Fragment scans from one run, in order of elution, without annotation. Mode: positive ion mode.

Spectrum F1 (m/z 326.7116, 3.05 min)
n         Mass      I(rel)
=============================
1         89.059    999
2         133.085   757
3         297.099   361
4         177.111   357
5         102.072   315
6         249.087   296
7         222.074   284
8         133.109   252
9         124.078   246
10        199.134   234
11        176.899   229
12        146.094   227
13        266.064   225
14        221.137   221
15        167.068   213
16        243.020   206
17        306.100   204
18        181.065   194
19        315.103   190
20        282.193   188
21        144.075   186
22        249.908   169

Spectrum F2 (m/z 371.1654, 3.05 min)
n         Mass      I(rel)
=============================
1         348.157   999
2         337.175   979
3         251.084   786
4         369.305   477
5         334.873   349
6         348.660   343
7         248.951   321
8         248.080   281
9         305.121   275
10        187.026   264
11        316.090   264
12        100.109   261
13        243.867   253
14        328.882   241
15        167.073   230
16        208.054   224
17        209.156   219
18        284.862   207
19        149.096   204
20        239.090   204
21        318.892   196
22        248.738   193

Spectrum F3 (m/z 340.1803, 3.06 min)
n         Mass      I(rel)
=============================
1         340.181   999
2         236.084   421
3         211.074   418
4         300.899   367
5         280.849   341
6         173.030   312
7         107.041   309
8         319.087   301
9         167.072   298
10        323.171   283
11        203.022   269
12        303.166   261
13        239.055   229
14        189.044   218
15        283.052   193
16        338.120   174
17        279.083   149
18        320.051   149
19        178.113   127

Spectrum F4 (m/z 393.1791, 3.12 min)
n         Mass      I(rel)
=============================
1         370.170   999
2         370.676   632
3         374.877   442
4         391.275   373
5         357.213   338
6         167.071   323
7         360.180   307
8         371.226   294
9         387.867   276
10        211.171   267
11        175.135   248
12        348.172   223
13        251.079   219
14        359.215   192
15        161.105   188
16        295.119   188
17        233.074   183
18        177.026   181
19        232.129   166
20        330.118   166
21        89.067    161
22        334.868   148

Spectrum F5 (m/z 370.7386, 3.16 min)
n         Mass      I(rel)
=============================
1         133.086   999
2         89.060    639
3         177.111   454
4         221.138   383
5         362.223   197
6         283.176   129
7         178.115   100
8         188.103   93
9         199.128   81
10        327.200   77
11        166.088   68
12        362.721   65
13        102.069   61
14        151.096   59
15        175.098   58
16        217.107   56
17        239.149   53
18        210.111   51
19        144.077   49
20        87.045    47
21        265.159   45
22        134.088   41

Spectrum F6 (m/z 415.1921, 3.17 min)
n         Mass      I(rel)
=============================
1         392.190   999
2         392.694   751
3         233.072   657
4         381.195   460
5         207.054   321
6         381.698   282
7         251.079   269
8         277.099   247
9         189.044   222
10        370.175   196
11        348.159   166
12        278.095   165
13        321.118   132
14        340.166   128
15        409.174   115
16        370.678   97
17        408.362   97
18        326.154   94
19        393.691   94
20        220.027   90
21        271.128   90
22        252.084   84

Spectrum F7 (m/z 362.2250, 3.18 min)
n         Mass      I(rel)
=============================
1         89.059    999
2         133.086   756
3         177.115   242
4         221.144   138
5         124.999   127
6         301.094   111
7         300.861   102
8         346.206   98
9         134.095   97
10        199.125   97
11        220.104   89
12        249.964   85
13        327.144   81
14        327.197   72
15        310.937   71
16        328.209   68
17        360.237   67
18        236.148   63
19        131.074   62
20        263.139   60
21        221.115   51
22        133.178   34

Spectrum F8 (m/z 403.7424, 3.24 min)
n         Mass      I(rel)
=============================
1         133.086   999
2         89.060    738
3         395.226   553
4         177.111   401
5         210.114   196
6         262.126   167
7         196.088   136
8         395.723   122
9         381.694   113
10        233.069   106
11        218.097   104
12        219.121   102
13        327.206   101
14        155.076   95
15        243.150   93
16        166.099   92
17        276.153   92
18        217.100   85
19        188.105   81
20        254.151   77
21        98.034    75
22        283.180   75

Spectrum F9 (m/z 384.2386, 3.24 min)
n         Mass      I(rel)
=============================
1         133.086   999
2         89.060    778
3         177.113   434
4         221.136   285
5         155.102   223
6         243.144   141
7         87.047    134
8         341.870   118
9         193.141   99
10        309.196   92
11        265.169   91
12        178.122   87
13        347.655   87
14        131.069   87
15        134.085   86
16        205.132   84
17        107.071   83
18        151.096   83
19        183.149   82
20        162.075   78
21        307.048   77
22        163.122   74

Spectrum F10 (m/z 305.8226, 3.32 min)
n         Mass      I(rel)
=============================
1         305.822   999
2         277.096   201
3         262.125   187
4         189.043   181
5         218.097   172
6         233.066   158
7         240.108   151
8         207.054   139
9         251.085   102
10        196.083   99
11        293.147   89
12        259.082   62
13        267.084   60
14        279.104   55
15        174.072   51
16        284.146   48
17        231.052   48
18        133.087   47
19        278.098   43
20        161.067   43
21        298.828   39
22        225.063   39

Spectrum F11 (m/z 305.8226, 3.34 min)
n         Mass      I(rel)
=============================
1         196.133   999
2         251.150   814
3         233.139   638
4         277.141   538
5         277.172   475
6         198.098   470
7         183.125   461
8         262.193   443
9         177.165   439
10        193.072   425
11        232.209   421
12        238.990   416
13        189.095   398
14        259.155   393
15        117.122   380
16        214.143   380
17        222.052   380
18        126.111   316
19        181.083   303
20        304.124   303
21        161.009   271
22        240.985   240

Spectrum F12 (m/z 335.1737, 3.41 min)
n         Mass      I(rel)
=============================
1         335.170   999
2         233.069   159
3         277.097   94
4         240.111   86
5         251.080   73
6         196.085   71
7         189.045   68
8         207.056   68
9         174.072   56
10        333.059   47
11        303.111   43
12        89.060    43
13        262.127   41
14        218.098   39
15        133.084   39
16        284.142   35
17        328.162   34
18        271.132   32
19        278.102   32
20        315.158   29
21        259.083   28
22        139.053   27

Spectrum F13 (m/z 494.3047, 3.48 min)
n         Mass      I(rel)
=============================
1         133.086   999
2         177.113   728
3         89.060    485
4         221.139   362
5         283.176   115
6         199.123   107
7         155.098   65
8         89.099    53
9         107.072   50
10        134.088   49
11        90.064    48
12        178.121   46
13        441.280   45
14        113.058   39
15        239.148   39
16        265.168   37
17        161.117   35
18        267.183   34
19        440.193   33
20        459.995   33
21        186.120   32
22        157.086   31

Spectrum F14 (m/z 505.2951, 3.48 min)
n         Mass      I(rel)
=============================
1         133.086   999
2         177.115   842
3         89.059    453
4         221.140   334
5         188.102   293
6         210.117   220
7         283.177   220
8         232.130   183
9         195.127   135
10        327.201   131
11        178.122   117
12        166.089   116
13        277.886   100
14        265.159   99
15        498.493   94
16        177.150   89
17        371.218   87
18        327.078   82
19        393.206   77
20        117.089   73
21        377.877   73
22        494.298   72

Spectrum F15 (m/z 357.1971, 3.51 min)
n         Mass      I(rel)
=============================
1         133.086   999
2         89.060    447
3         177.114   236
4         218.100   123
5         87.046    96
6         283.178   90
7         189.041   78
8         264.846   76
9         199.126   65
10        204.763   65
11        122.054   64
12        115.073   64
13        90.064    60
14        177.183   59
15        327.203   59
16        233.066   56
17        178.113   51
18        80.053    49
19        139.049   49
20        330.951   48
21        239.149   47
22        337.004   46

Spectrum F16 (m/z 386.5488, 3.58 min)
n         Mass      I(rel)
=============================
1         133.087   999
2         89.060    718
3         177.113   621
4         283.176   213
5         221.137   197
6         124.080   116
7         131.072   98
8         327.199   86
9         239.149   86
10        102.068   75
11        166.087   58
12        111.073   51
13        210.117   49
14        168.108   48
15        90.063    48
16        87.043    46
17        371.227   45
18        232.128   43
19        328.212   40
20        227.104   37
21        155.097   36
22        175.094   35

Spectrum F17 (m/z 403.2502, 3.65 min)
n         Mass      I(rel)
=============================
1         133.087   999
2         89.059    594
3         177.113   473
4         221.138   262
5         283.173   261
6         102.067   198
7         330.119   194
8         168.107   162
9         383.155   155
10        175.100   144
11        107.070   122
12        319.100   119
13        384.159   118
14        87.048    114
15        146.091   104
16        155.097   90
17        159.141   83
18        356.130   83
19        124.082   81
20        179.144   80
21        227.104   72
22        313.152   72

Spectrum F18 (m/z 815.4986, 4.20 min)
n         Mass      I(rel)
=============================
1         815.498   999
2         133.086   63
3         714.206   39
4         622.796   37
5         748.446   35
6         459.721   33
7         589.303   33
8         813.480   32
9         699.883   31
10        437.252   29
11        725.014   29
12        776.915   29
13        245.072   28
14        335.171   28
15        370.092   28
16        477.159   28
17        193.186   27
18        701.225   27
19        759.462   26
20        765.544   25
21        338.110   25
22        586.989   25

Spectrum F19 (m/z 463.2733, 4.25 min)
n         Mass      I(rel)
=============================
1         463.269   999
2         103.076   394
3         133.086   238
4         177.114   225
5         117.091   203
6         460.764   169
7         175.091   150
8         283.171   142
9         89.061    138
10        173.116   90
11        147.105   80
12        461.292   80
13        101.062   79
14        189.114   78
15        86.057    75
16        202.121   72
17        297.184   70
18        434.923   69
19        291.962   68
20        415.255   68
21        102.067   66
22        329.205   64

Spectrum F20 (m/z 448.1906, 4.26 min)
n         Mass      I(rel)
=============================
1         448.188   999
2         147.098   482
3         177.005   216
4         367.021   212
5         133.085   210
6         439.189   190
7         315.174   176
8         177.136   173
9         177.119   166
10        323.717   161
11        103.082   158
12        89.093    157
13        97.065    157
14        397.866   155
15        391.019   154
16        252.875   150
17        353.328   143
18        311.029   142
19        301.713   140
20        299.151   136
21        149.102   135
22        117.091   134

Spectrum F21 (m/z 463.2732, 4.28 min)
n         Mass      I(rel)
=============================
1         177.115   999
2         428.850   841
3         89.060    819
4         442.252   605
5         104.080   587
6         284.135   579
7         217.134   553
8         103.076   536
9         239.138   489
10        191.126   459
11        291.127   455
12        385.122   424
13        421.103   424
14        81.067    420
15        137.097   420
16        460.242   412
17        380.178   390
18        183.040   386
19        189.042   382
20        327.167   382
21        359.226   377
22        385.239   377

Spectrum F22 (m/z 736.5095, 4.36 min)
n         Mass      I(rel)
=============================
1         736.503   999
2         147.101   146
3         133.090   119
4         103.078   104
5         191.125   68
6         177.176   58
7         117.093   57
8         89.058    56
9         734.503   53
10        222.138   52
11        493.257   50
12        681.324   50
13        161.120   48
14        641.814   46
15        253.139   46
16        199.126   44
17        174.072   44
18        177.122   44
19        688.238   44
20        729.202   43
21        89.074    42
22        435.271   41

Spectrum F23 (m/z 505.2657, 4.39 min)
n         Mass      I(rel)
=============================
1         505.261   999
2         347.094   86
3         460.145   55
4         103.078   51
5         241.105   49
6         482.255   47
7         109.102   43
8         262.931   40
9         272.071   40
10        408.868   40
11        315.930   39
12        444.186   39
13        499.010   38
14        215.021   38
15        282.218   38
16        433.060   37
17        165.894   37
18        303.166   35
19        362.138   35
20        284.164   34
21        465.113   34
22        261.057   33

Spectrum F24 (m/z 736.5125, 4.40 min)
n         Mass      I(rel)
=============================
1         736.503   999
2         103.075   263
3         117.093   180
4         669.044   143
5         729.311   141
6         245.068   139
7         685.827   139
8         505.122   136
9         369.130   133
10        723.544   132
11        527.761   118
12        601.484   117
13        727.236   116
14        218.107   113
15        89.061    112
16        669.892   109
17        147.129   107
18        309.182   106
19        131.131   105
20        734.424   105
21        677.971   101
22        705.193   101

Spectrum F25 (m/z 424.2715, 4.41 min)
n         Mass      I(rel)
=============================
1         103.075   999
2         147.102   621
3         133.086   539
4         117.092   472
5         177.112   470
6         101.064   203
7         161.117   203
8         231.142   198
9         87.081    193
10        165.107   188
11        253.163   180
12        235.086   171
13        131.108   169
14        232.111   158
15        191.127   149
16        202.118   149
17        89.060    137
18        205.146   135
19        118.093   132
20        107.072   128
21        148.109   125
22        173.102   114

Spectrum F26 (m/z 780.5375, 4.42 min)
n         Mass      I(rel)
=============================
1         780.531   999
2         471.355   123
3         248.149   110
4         453.342   101
5         737.494   94
6         728.579   81
7         117.097   79
8         433.778   76
9         147.102   73
10        212.080   73
11        402.126   73
12        596.925   73
13        684.858   73
14        647.577   73
15        171.103   71
16        742.322   68
17        628.350   67
18        162.074   67
19        388.245   67
20        615.573   67
21        777.328   67
22        549.034   66

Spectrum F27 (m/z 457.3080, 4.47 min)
n         Mass      I(rel)
=============================
1         103.075   999
2         177.111   416
3         133.086   392
4         147.103   383
5         117.090   324
6         180.109   246
7         89.058    235
8         161.117   156
9         309.722   155
10        175.130   146
11        219.161   146
12        318.332   146
13        201.051   145
14        310.220   141
15        239.144   139
16        368.944   135
17        455.274   135
18        411.273   132
19        209.126   128
20        387.242   128
21        205.143   127
22        253.151   127

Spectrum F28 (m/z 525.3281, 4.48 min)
n         Mass      I(rel)
=============================
1         103.076   999
2         147.102   464
3         117.092   267
4         133.087   239
5         191.127   121
6         89.061    119
7         523.286   88
8         161.115   87
9         253.157   79
10        177.114   72
11        158.098   71
12        373.218   69
13        175.099   66
14        148.106   66
15        165.097   51
16        101.060   48
17        493.268   45
18        336.023   45
19        349.199   45
20        237.164   43
21        421.241   42
22        438.973   42

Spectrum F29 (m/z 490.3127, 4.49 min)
n         Mass      I(rel)
=============================
1         103.074   999
2         133.087   479
3         161.116   340
4         117.091   318
5         221.138   231
6         89.060    193
7         147.105   192
8         191.130   177
9         195.114   173
10        104.078   169
11        463.929   136
12        278.130   131
13        177.112   128
14        174.070   123
15        253.161   122
16        131.107   118
17        168.108   118
18        488.272   110
19        287.695   102
20        447.263   102
21        162.145   101
22        266.166   100

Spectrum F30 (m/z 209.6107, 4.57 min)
n         Mass      I(rel)
=============================
1         198.103   999
2         207.105   495
3         189.096   445
4         189.004   352
5         177.007   318
6         158.999   272
7         175.973   257
8         193.111   218
9         150.967   213
10        147.118   134
11        191.022   61
12        198.765   39

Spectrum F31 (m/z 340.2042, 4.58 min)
n         Mass      I(rel)
=============================
1         340.202   999
2         261.117   823
3         145.049   502
4         163.062   327
5         219.020   278
6         170.998   269
7         270.118   230
8         198.099   198
9         127.042   189
10        191.043   166
11        231.107   137
12        237.028   128
13        177.006   125
14        240.125   118
15        161.032   115
16        234.113   115
17        231.022   107
18        205.151   107
19        301.189   103
20        103.084   96
21        155.034   96
22        168.074   94

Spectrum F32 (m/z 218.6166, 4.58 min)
n         Mass      I(rel)
=============================
1         217.107   999
2         207.105   731
3         159.000   523
4         198.100   382
5         170.995   328
6         98.977    297
7         174.995   251
8         186.965   172
9         208.107   170
10        149.010   160
11        164.919   147
12        153.130   141
13        174.957   139
14        119.015   133
15        171.996   118
16        153.005   110
17        177.001   93
18        167.024   89
19        189.093   44

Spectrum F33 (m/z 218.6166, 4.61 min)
n         Mass      I(rel)
=============================
1         217.107   999
2         179.001   252
3         198.107   250
4         189.013   235
5         205.975   124
6         216.753   122
7         197.049   46

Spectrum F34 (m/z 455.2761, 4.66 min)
n         Mass      I(rel)
=============================
1         455.275   999
2         103.075   325
3         117.091   154
4         452.763   143
5         147.101   132
6         453.773   62
7         133.087   51
8         453.270   49
9         453.292   48
10        89.062    46
11        336.685   41
12        161.121   40
13        209.129   40
14        191.127   40
15        177.114   39
16        447.248   36
17        253.154   33
18        235.155   33
19        403.230   31
20        231.136   30
21        131.072   30
22        131.104   28

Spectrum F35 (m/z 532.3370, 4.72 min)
n         Mass      I(rel)
=============================
1         103.076   999
2         117.092   443
3         133.088   436
4         177.112   344
5         147.102   323
6         161.118   211
7         191.131   164
8         530.791   155
9         268.160   154
10        89.059    146
11        284.139   135
12        530.288   134
13        131.106   129
14        474.338   121
15        491.286   110
16        182.030   105
17        134.090   101
18        187.115   99
19        199.095   97
20        221.139   93
21        239.154   92
22        332.670   92

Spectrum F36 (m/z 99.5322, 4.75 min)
n         Mass      I(rel)
=============================
1         88.022    999
2         80.990    147
3         79.019    126

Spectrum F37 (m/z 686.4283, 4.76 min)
n         Mass      I(rel)
=============================
1         103.076   999
2         147.104   383
3         161.120   369
4         133.085   294
5         191.131   286
6         117.094   257
7         267.182   215
8         89.062    214
9         235.154   212
10        239.136   212
11        237.146   170
12        177.113   169
13        683.380   169
14        653.376   167
15        195.094   156
16        223.155   153
17        674.696   152
18        209.060   140
19        639.353   140
20        167.071   131
21        330.106   131
22        297.191   124

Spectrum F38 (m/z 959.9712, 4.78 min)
n         Mass      I(rel)
=============================
1         959.977   999
2         723.376   362
3         813.970   303
4         717.150   295
5         646.344   282
6         902.537   275
7         516.250   267
8         632.720   257
9         745.134   252
10        747.149   249
11        356.110   247
12        205.173   234
13        191.105   223
14        569.289   223
15        184.069   216
16        712.696   216
17        720.942   216
18        631.118   208
19        957.574   203
20        231.070   198
21        258.048   198
22        855.497   198

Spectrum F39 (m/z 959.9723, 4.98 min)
n         Mass      I(rel)
=============================
1         959.966   999
2         727.353   291
3         408.054   283
4         405.146   277
5         856.968   271
6         803.769   269
7         492.783   263
8         956.834   258
9         314.864   243
10        844.509   235
11        907.468   227
12        461.246   221
13        668.866   215
14        268.264   210
15        777.394   207
16        680.862   201
17        423.779   193
18        834.973   182
19        883.167   182
20        905.136   182
21        525.177   171
22        610.773   157

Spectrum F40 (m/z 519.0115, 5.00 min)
n         Mass      I(rel)
=============================
1         507.995   999
2         517.294   855
3         498.494   595
4         447.007   510
5         292.891   501
6         399.186   497
7         233.133   480
8         103.074   472
9         207.141   459
10        147.118   455
11        232.129   442
12        146.092   429
13        507.496   429
14        439.241   417
15        321.918   412
16        441.792   412
17        288.139   395
18        377.892   387
19        497.929   387
20        259.150   361
21        173.125   357
22        105.093   349

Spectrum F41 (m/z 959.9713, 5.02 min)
n         Mass      I(rel)
=============================
1         959.976   999
2         815.901   266
3         405.185   232
4         770.978   220
5         611.737   216
6         836.177   178
7         293.212   172
8         956.382   172
9         752.651   169
10        320.088   165
11        772.310   163
12        299.146   159
13        851.624   159
14        388.138   155
15        854.297   155
16        375.982   149
17        852.706   147
18        956.543   147
19        818.693   143
20        861.213   141
21        349.132   135
22        436.264   135

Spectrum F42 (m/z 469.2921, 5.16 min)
n         Mass      I(rel)
=============================
1         469.289   999
2         103.076   201
3         133.087   143
4         117.094   103
5         466.277   85
6         467.280   83
7         466.779   71
8         194.122   69
9         147.103   65
10        466.799   64
11        131.101   58
12        193.116   51
13        289.172   49
14        177.110   48
15        161.115   44
16        179.118   40
17        187.117   37
18        166.073   34
19        347.337   34
20        189.109   34
21        248.084   33
22        178.122   32

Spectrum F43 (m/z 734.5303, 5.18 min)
n         Mass      I(rel)
=============================
1         734.529   999
2         161.124   99
3         437.185   89
4         103.076   66
5         513.229   53
6         205.144   51
7         147.112   51
8         644.559   47
9         325.227   46
10        457.329   44
11        668.991   44
12        258.915   43
13        318.290   42
14        575.109   42
15        436.722   40
16        578.750   40
17        586.670   38
18        177.128   37
19        221.130   37
20        554.281   35
21        174.119   34
22        333.187   34

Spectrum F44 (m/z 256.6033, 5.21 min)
n         Mass      I(rel)
=============================
1         245.095   999
2         239.149   648
3         254.099   628
4         98.976    612
5         169.048   562
6         236.091   539
7         160.117   413
8         156.044   370
9         159.035   357
10        173.015   318
11        103.059   281
12        238.966   281
13        136.085   258
14        254.128   255
15        234.960   228
16        177.108   225
17        110.977   222
18        191.020   218
19        209.059   205
20        158.998   202
21        212.122   199
22        251.056   199

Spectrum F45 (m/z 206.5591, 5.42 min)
n         Mass      I(rel)
=============================
1         105.032   999
2         204.057   312
3         197.014   310
4         179.002   235
5         203.068   187
6         202.964   172
7         201.082   154
8         186.982   142
9         160.995   132

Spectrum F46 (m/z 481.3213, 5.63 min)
n         Mass      I(rel)
=============================
1         479.286   999
2         117.091   911
3         103.076   847
4         161.119   576
5         147.103   503
6         133.086   422
7         89.060    371
8         177.109   333
9         191.129   327
10        245.153   314
11        187.112   280
12        274.175   253
13        205.151   249
14        131.107   220
15        165.105   181
16        105.086   180
17        279.116   146
18        333.189   139
19        383.260   133
20        118.095   131

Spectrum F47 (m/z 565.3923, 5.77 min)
n         Mass      I(rel)
=============================
1         117.091   999
2         103.074   422
3         133.087   411
4         131.107   392
5         147.102   382
6         161.115   372
7         177.115   284
8         205.141   210
9         191.129   205
10        89.060    177
11        563.342   175
12        235.155   152
13        175.134   151
14        118.094   147
15        405.247   130
16        129.093   128
17        273.714   123
18        179.124   112
19        341.214   111
20        281.191   110
21        293.191   110
22        178.115   107

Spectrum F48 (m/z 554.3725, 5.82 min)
n         Mass      I(rel)
=============================
1         103.077   999
2         117.091   869
3         133.087   394
4         191.128   380
5         147.106   362
6         131.107   294
7         175.135   261
8         249.168   197
9         161.113   196
10        205.148   160
11        118.097   155
12        507.308   149
13        281.197   128
14        177.115   124
15        230.156   123
16        247.170   112
17        87.079    110
18        260.171   108
19        554.368   108
20        339.235   107
21        412.301   104
22        216.141   103

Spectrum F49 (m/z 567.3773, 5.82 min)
n         Mass      I(rel)
=============================
1         103.078   999
2         565.313   968
3         191.128   656
4         131.107   550
5         175.137   533
6         565.826   469
7         220.143   430
8         117.090   421
9         534.328   399
10        337.337   391
11        560.071   391
12        239.149   385
13        413.136   371
14        234.179   368
15        199.103   360
16        177.130   343
17        147.100   340
18        266.203   340
19        564.858   301
20        548.439   299
21        113.056   296
22        221.144   287

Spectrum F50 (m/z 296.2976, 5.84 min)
n         Mass      I(rel)
=============================
1         296.295   999
2         264.138   82
3         150.102   78
4         255.222   73
5         291.195   66
6         227.053   27
7         286.819   22
8         123.113   17
9         235.207   16

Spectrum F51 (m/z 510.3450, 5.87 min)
n         Mass      I(rel)
=============================
1         103.078   999
2         507.514   881
3         117.090   848
4         87.081    615
5         161.115   536
6         118.097   523
7         143.085   500
8         175.132   458
9         510.346   458
10        193.145   450
11        165.107   416
12        129.090   408
13        285.172   377
14        89.059    372
15        219.156   363
16        133.085   358
17        216.132   353
18        303.167   353
19        147.098   345
20        135.093   337
21        177.111   322
22        187.110   317

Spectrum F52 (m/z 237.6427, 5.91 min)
n         Mass      I(rel)
=============================
1         226.132   999
2         171.002   347
3         221.034   347
4         111.116   283
5         235.134   262
6         201.004   227
7         165.006   214
8         220.022   203
9         217.119   187
10        216.000   184
11        170.965   182
12        203.032   107

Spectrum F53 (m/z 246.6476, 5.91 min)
n         Mass      I(rel)
=============================
1         226.130   999
2         245.095   397
3         158.999   293
4         237.030   234
5         108.074   205
6         115.082   199
7         185.905   195
8         110.012   175
9         170.999   167
10        177.009   157
11        134.998   155
12        183.000   153
13        207.068   151
14        131.004   142
15        201.001   128
16        245.123   114
17        178.011   102
18        229.033   98
19        217.255   69
20        235.761   51

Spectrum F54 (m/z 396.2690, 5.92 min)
n         Mass      I(rel)
=============================
1         296.293   999
2         299.897   297
3         365.175   290
4         305.173   288
5         380.278   243
6         368.203   228
7         371.224   201
8         336.191   196
9         311.880   194
10        213.022   190
11        219.022   177
12        350.208   169
13        307.140   164
14        385.148   156
15        373.232   154
16        394.288   154
17        335.193   152
18        359.268   149
19        360.256   145
20        183.071   141
21        377.261   130
22        158.121   126

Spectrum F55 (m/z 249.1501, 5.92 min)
n         Mass      I(rel)
=============================
1         158.997   999
2         237.136   850
3         175.162   721
4         200.070   700
5         137.027   693
6         230.924   632
7         225.140   578
8         235.141   564
9         243.038   564
10        213.919   544
11        237.037   490
12        215.143   442
13        195.003   422
14        201.028   401
15        193.121   306
16        247.302   183

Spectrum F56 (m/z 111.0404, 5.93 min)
n         Mass      I(rel)
=============================
1         99.531    999
2         108.537   664
3         90.526    330
4         81.522    284
5         99.013    268
6         97.033    190

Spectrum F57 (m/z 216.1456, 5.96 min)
n         Mass      I(rel)
=============================
1         216.148   999
2         105.032   782
3         185.939   761
4         164.149   545
5         187.088   482
6         180.059   335

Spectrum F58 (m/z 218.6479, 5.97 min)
n         Mass      I(rel)
=============================
1         217.108   999
2         212.056   198
3         199.063   170
4         214.079   148
5         163.044   66

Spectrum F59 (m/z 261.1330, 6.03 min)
n         Mass      I(rel)
=============================
1         261.131   999
2         196.922   99
3         238.136   84
4         213.016   70
5         166.064   62
6         212.919   56
7         242.922   24

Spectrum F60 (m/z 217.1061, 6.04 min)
n         Mass      I(rel)
=============================
1         217.104   999
2         215.024   122
3         179.955   111
4         151.924   95
5         173.085   88
6         135.121   87
7         172.117   65
8         198.959   53
9         133.934   42

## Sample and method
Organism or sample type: Homo sapiens
Instrument: maXis
Study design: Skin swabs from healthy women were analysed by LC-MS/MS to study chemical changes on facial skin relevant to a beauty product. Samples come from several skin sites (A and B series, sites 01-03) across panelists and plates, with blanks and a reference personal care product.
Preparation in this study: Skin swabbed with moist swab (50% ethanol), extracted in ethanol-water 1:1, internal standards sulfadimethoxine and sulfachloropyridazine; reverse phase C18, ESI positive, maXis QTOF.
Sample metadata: clinical group: healthy; material: facial skin swab; extract: ethanol-water 1:1; method: C18 reverse phase, ESI positive, maXis
Dataset: Shiseido skin samples
